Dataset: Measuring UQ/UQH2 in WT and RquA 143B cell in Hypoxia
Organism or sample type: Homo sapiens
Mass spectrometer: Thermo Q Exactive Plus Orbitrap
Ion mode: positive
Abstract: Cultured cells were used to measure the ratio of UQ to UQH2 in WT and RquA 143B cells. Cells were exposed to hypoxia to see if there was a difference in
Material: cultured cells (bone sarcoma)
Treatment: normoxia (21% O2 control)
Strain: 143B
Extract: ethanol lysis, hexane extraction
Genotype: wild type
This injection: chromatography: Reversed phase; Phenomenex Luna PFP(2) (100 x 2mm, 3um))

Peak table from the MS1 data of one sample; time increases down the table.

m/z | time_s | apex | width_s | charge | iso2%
616.638 | 420 | 1.3e5 | 12 | - | -
893.707 | 420 | 5.3e4 | 2 | - | -
903.828 | 420 | 1.2e5 | 7 | 1 | -
602.606 | 422 | 6.2e4 | 12 | - | -
949.751 | 422 | 5.5e4 | 10 | 1 | -
883.765 | 422 | 1.4e5 | 7 | 1 | -
878.821 | 423 | 7.8e4 | 6 | - | -
626.612 | 425 | 1.1e5 | 11 | - | -
605.620 | 425 | 6.8e4 | 2 | - | -
846.295 | 425 | 5.2e4 | 6 | 1 | -
863.678 | 425 | 4.3e4 | 9 | 1 | -
616.625 | 426 | 9.2e4 | 1 | - | -
850.788 | 427 | 1.9e5 | 8 | 1 | 18
857.748 | 428 | 7.7e4 | 8 | - | -
616.639 | 428 | 1.2e5 | 2 | - | -
626.609 | 428 | 1.1e5 | 4 | - | -
605.620 | 429 | 7.1e4 | 5 | - | -
896.720 | 429 | 4.3e4 | 5 | - | -
626.613 | 431 | 1.3e5 | 54 | - | -
616.639 | 431 | 1.2e5 | 1 | - | -
845.703 | 432 | 8.2e4 | 7 | - | -
616.625 | 433 | 1.2e5 | 5 | - | -
605.605 | 433 | 5.8e4 | 1 | - | -
921.739 | 433 | 5.0e4 | 3 | - | -
846.712 | 433 | 4.7e4 | 7 | - | -
895.716 | 434 | 5.6e4 | 1 | - | -
829.724 | 434 | 7.8e4 | 7 | - | -
616.640 | 434 | 1.3e5 | 2 | - | -
602.607 | 434 | 6.6e4 | 17 | - | -
627.622 | 434 | 6.0e4 | 9 | - | -
624.598 | 434 | 4.5e4 | 4 | - | -
605.620 | 435 | 6.5e4 | 11 | - | -
813.617 | 435 | 5.3e4 | 57 | - | -
627.621 | 435 | 5.1e4 | 22 | - | -
616.639 | 437 | 1.3e5 | 2 | - | -
911.738 | 437 | 5.1e4 | 9 | - | -
895.732 | 438 | 7.4e4 | 9 | - | -
893.702 | 441 | 4.6e4 | 4 | 1 | -
895.746 | 441 | 7.7e4 | 9 | - | -
896.737 | 444 | 4.8e4 | 8 | - | -
605.620 | 445 | 5.2e4 | 1 | - | -
893.694 | 445 | 4.5e4 | 3 | - | -
869.750 | 446 | 8.2e4 | 7 | 1 | -
618.622 | 446 | 4.8e4 | 2 | - | -
885.731 | 446 | 4.6e4 | 8 | 1 | -
813.726 | 446 | 4.6e4 | 6 | - | -
896.730 | 446 | 4.4e4 | 3 | - | -
605.620 | 446 | 6.2e4 | 4 | - | -
616.625 | 446 | 9.6e4 | 4 | - | -
893.709 | 447 | 4.3e4 | 1 | - | -
602.606 | 449 | 5.6e4 | 7 | - | -
618.626 | 449 | 5.1e4 | 7 | - | -
917.813 | 449 | 4.9e4 | 7 | - | -
605.606 | 449 | 4.5e4 | 1 | - | -
800.562 | 450 | 4.4e4 | 9 | - | -
895.733 | 450 | 6.3e4 | 4 | - | -
893.710 | 451 | 4.3e4 | 2 | - | -
602.613 | 452 | 4.3e4 | 2 | - | -
605.621 | 453 | 5.4e4 | 3 | - | -
616.625 | 455 | 1.1e5 | 7 | - | -
951.775 | 455 | 8.6e4 | 8 | 1 | 33
936.809 | 455 | 6.3e4 | 9 | - | -
935.806 | 456 | 1.0e5 | 8 | - | -
893.708 | 458 | 5.5e4 | 15 | - | -
605.607 | 458 | 6.4e4 | 44 | - | -
618.627 | 458 | 5.0e4 | 11 | - | -
911.256 | 458 | 4.5e4 | 11 | - | -
909.259 | 459 | 1.8e5 | 11 | 1 | -
616.625 | 459 | 1.1e5 | 5 | - | -
904.838 | 461 | 1.2e5 | 9 | - | -
905.853 | 461 | 9.2e4 | 7 | - | -
602.607 | 464 | 6.1e4 | 49 | - | -
896.714 | 464 | 4.4e4 | 11 | - | -
879.812 | 464 | 4.7e4 | 4 | - | -
879.838 | 466 | 4.9e4 | 2 | - | -
616.625 | 466 | 1.0e5 | 5 | - | -
900.750 | 467 | 1.6e5 | 10 | 1 | 14
878.827 | 467 | 1.2e5 | 9 | 1 | 14
616.640 | 469 | 1.2e5 | 2 | - | -
627.622 | 470 | 5.4e4 | 29 | - | -
618.628 | 470 | 5.3e4 | 37 | 1 | -
732.830 | 473 | 9.3e4 | 30 | - | -
733.833 | 475 | 5.3e4 | 29 | - | -
873.732 | 476 | 5.9e4 | 12 | 1 | -
835.600 | 476 | 4.6e4 | 25 | - | -
867.784 | 479 | 7.4e4 | 14 | 1 | -
835.601 | 480 | 4.5e4 | 5 | - | -
616.625 | 481 | 1.1e5 | 21 | - | -
760.864 | 481 | 1.4e5 | 48 | 1 | -
626.607 | 483 | 8.6e4 | 4 | - | -
798.524 | 484 | 1.3e5 | 40 | - | -
626.612 | 484 | 1.1e5 | 40 | 1 | -
857.747 | 485 | 7.4e4 | 19 | 1 | 28
800.565 | 485 | 4.5e4 | 5 | - | -
841.763 | 486 | 1.9e5 | 9 | - | -
842.762 | 488 | 1.1e5 | 10 | - | -
798.520 | 489 | 1.0e5 | 5 | - | -
813.629 | 489 | 6.2e4 | 87 | - | -
627.621 | 490 | 4.4e4 | 12 | - | -
798.544 | 491 | 8.7e4 | 3 | - | -
